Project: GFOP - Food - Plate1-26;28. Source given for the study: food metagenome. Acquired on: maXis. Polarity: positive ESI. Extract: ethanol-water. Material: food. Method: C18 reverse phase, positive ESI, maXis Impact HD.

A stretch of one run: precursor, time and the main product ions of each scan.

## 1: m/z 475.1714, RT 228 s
# m/z (Th)	relative abundance %
110.070	3
120.080	3
137.060	11
164.071	29
165.072	5
190.086	5
197.061	3
221.091	5
233.089	6
235.107	44
236.112	4
261.085	15
262.072	24
263.078	5
265.077	6
266.083	4
271.063	4
279.098	100
280.100	21
293.155	4
401.133	15
402.137	3

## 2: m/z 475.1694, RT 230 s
# m/z (Th)	relative abundance %
130.105	5
136.077	6
147.045	5
164.071	29
235.106	22
261.085	10
262.070	21
271.063	9
279.095	100
280.098	22
401.115	7
473.208	5

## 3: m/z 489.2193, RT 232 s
# m/z (Th)	relative abundance %
84.082	15
86.095	5
130.048	41
130.085	38
137.057	9
164.070	46
165.074	6
166.085	5
221.128	4
248.128	5
279.130	5
286.109	6
293.112	12
293.147	100
294.152	19
295.154	5
311.153	5
358.179	6
399.187	5
415.184	10
416.185	4

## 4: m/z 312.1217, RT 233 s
# m/z (Th)	relative abundance %
87.046	3
91.053	3
117.032	25
129.045	2
134.036	4
145.028	88
146.029	9
149.011	2
149.057	19
164.069	4
177.054	100
178.056	11

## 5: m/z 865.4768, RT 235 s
# m/z (Th)	relative abundance %
129.101	27
147.076	12
185.165	12
228.135	5
244.130	5
246.146	14
343.162	5
456.276	7
485.273	7
502.297	12
513.262	7
570.326	9
590.328	5
676.335	5
686.371	5
736.393	8
759.402	5
759.898	8
792.437	14
792.942	6
856.972	6
865.477	100

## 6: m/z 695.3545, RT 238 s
# m/z (Th)	relative abundance %
129.102	41
130.049	19
147.077	48
183.149	40
185.053	17
191.083	17
207.068	21
211.144	21
230.079	74
246.146	20
276.173	13
307.129	20
325.140	45
326.172	100
327.127	29
327.177	16
374.204	14
538.217	15
580.815	56
581.322	40
581.825	16
590.328	18

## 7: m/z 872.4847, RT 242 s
# m/z (Th)	relative abundance %
129.102	27
147.076	10
185.165	11
213.159	5
246.144	6
326.170	4
358.173	5
374.203	5
456.285	9
502.298	6
570.324	8
736.397	6
749.917	4
750.419	5
766.406	8
766.910	5
799.452	10
799.954	6
800.459	3
863.969	4
864.477	4
872.483	100

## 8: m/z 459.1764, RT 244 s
# m/z (Th)	relative abundance %
72.046	3
121.066	9
164.071	26
221.094	8
233.090	4
235.108	34
236.111	6
237.117	3
248.062	3
261.087	7
262.073	20
265.086	5
279.098	100
280.100	20
281.104	3
325.155	3
373.180	3
385.139	12
417.173	3

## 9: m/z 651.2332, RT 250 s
# m/z (Th)	relative abundance %
121.065	8
164.071	74
165.074	11
179.050	9
224.095	3
270.110	22
271.061	100
271.117	5
272.062	18
273.069	4
291.068	3
308.090	9
309.098	4
344.149	5

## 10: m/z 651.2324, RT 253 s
# m/z (Th)	relative abundance %
120.081	2
121.065	3
129.101	4
136.078	2
164.070	20
177.054	2
179.047	3
185.164	3
270.110	8
271.059	100
272.064	19
273.067	2

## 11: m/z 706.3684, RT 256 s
# m/z (Th)	relative abundance %
70.066	12
86.097	14
120.078	20
129.100	18
136.073	9
205.117	17
486.252	21
607.314	14
620.073	9
620.320	11
635.826	22
636.328	10
655.587	10
678.851	19
679.349	15
679.853	13
680.112	11
680.363	11
692.845	100
693.347	41
693.850	34
706.366	51

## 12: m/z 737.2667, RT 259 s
# m/z (Th)	relative abundance %
121.062	3
129.102	4
136.074	2
250.105	100
251.109	14
252.117	2
356.146	18
357.152	3
430.184	42
431.190	10
432.190	2
557.187	12
558.193	9
559.187	2

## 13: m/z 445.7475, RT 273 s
# m/z (Th)	relative abundance %
85.029	4
98.096	3
129.055	3
147.065	2
372.717	2
398.342	100
399.345	30
400.350	5
445.746	84

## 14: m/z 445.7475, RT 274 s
# m/z (Th)	relative abundance %
71.051	2
85.029	6
129.054	3
372.718	3
398.342	100
399.346	29
400.352	5
445.747	74

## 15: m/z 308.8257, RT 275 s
# m/z (Th)	relative abundance %
71.048	28
85.031	52
98.098	30
98.977	57
111.047	25
112.993	31
116.986	30
119.049	24
129.054	64
147.045	100
148.048	22
156.011	51
156.077	21
158.999	28
165.006	21
191.022	26
201.006	20
203.019	43
219.017	45

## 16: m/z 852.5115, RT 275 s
# m/z (Th)	relative abundance %
852.512	100
852.903	1
853.002	1

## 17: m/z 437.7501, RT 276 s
# m/z (Th)	relative abundance %
71.052	3
85.030	8
98.098	3
121.067	2
129.056	10
147.067	6
239.095	2
317.684	8
318.193	2
398.342	100
399.345	29
400.351	6
437.751	51

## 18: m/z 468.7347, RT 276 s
# m/z (Th)	relative abundance %
134.999	6
143.003	7
161.014	13
170.995	7
177.007	9
201.009	8
203.022	9
219.018	27
237.027	12
308.685	19
317.685	42
318.186	23
322.677	6
342.688	8
343.187	6
343.703	6
350.696	7
380.330	6
398.342	100
399.347	28
400.353	7
468.734	11

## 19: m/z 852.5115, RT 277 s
# m/z (Th)	relative abundance %
852.512	100

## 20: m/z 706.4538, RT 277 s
# m/z (Th)	relative abundance %
706.453	100

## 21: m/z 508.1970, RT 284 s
# m/z (Th)	relative abundance %
86.100	5
119.049	8
121.064	18
123.045	27
136.078	6
147.045	22
164.071	58
165.056	28
270.120	6
328.119	100
329.121	25
330.125	7
434.158	10

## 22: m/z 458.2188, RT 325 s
# m/z (Th)	relative abundance %
121.064	8
150.058	3
164.071	23
165.077	4
264.131	4
278.089	4
278.139	100
279.142	15
384.186	10

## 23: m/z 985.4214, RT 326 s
# m/z (Th)	relative abundance %
116.070	73
117.074	5
120.079	64
130.084	5
136.075	23
177.102	100
178.103	9
187.144	8
205.097	45
206.097	5
215.140	9
219.113	5
229.155	30
237.124	25
238.125	9
260.197	7
265.116	9
272.162	7
288.139	13
306.143	19
388.287	6
423.198	6

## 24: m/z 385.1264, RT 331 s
# m/z (Th)	relative abundance %
121.066	22
122.068	5
143.048	7
265.068	13
315.080	6
385.127	100

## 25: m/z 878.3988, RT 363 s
# m/z (Th)	relative abundance %
308.126	100
309.129	18
310.132	2
326.136	12
327.140	2
593.262	3

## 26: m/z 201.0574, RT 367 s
# m/z (Th)	relative abundance %
89.040	3
115.055	100
116.058	11
142.026	4
143.049	25
155.061	4
159.040	4
171.045	8
173.023	2
173.057	3
201.055	12

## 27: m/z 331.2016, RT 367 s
# m/z (Th)	relative abundance %
112.077	3
115.055	5
116.059	2
135.043	22
136.049	3
143.048	6
149.061	5
151.097	3
159.049	3
171.042	7
173.059	9
201.054	100
202.060	11
286.143	61
287.149	15

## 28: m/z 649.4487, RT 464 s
# m/z (Th)	relative abundance %
133.080	4
649.452	100

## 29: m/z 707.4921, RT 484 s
# m/z (Th)	relative abundance %
291.226	5
707.492	100

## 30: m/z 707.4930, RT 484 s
# m/z (Th)	relative abundance %
184.071	3
247.205	4
707.492	100
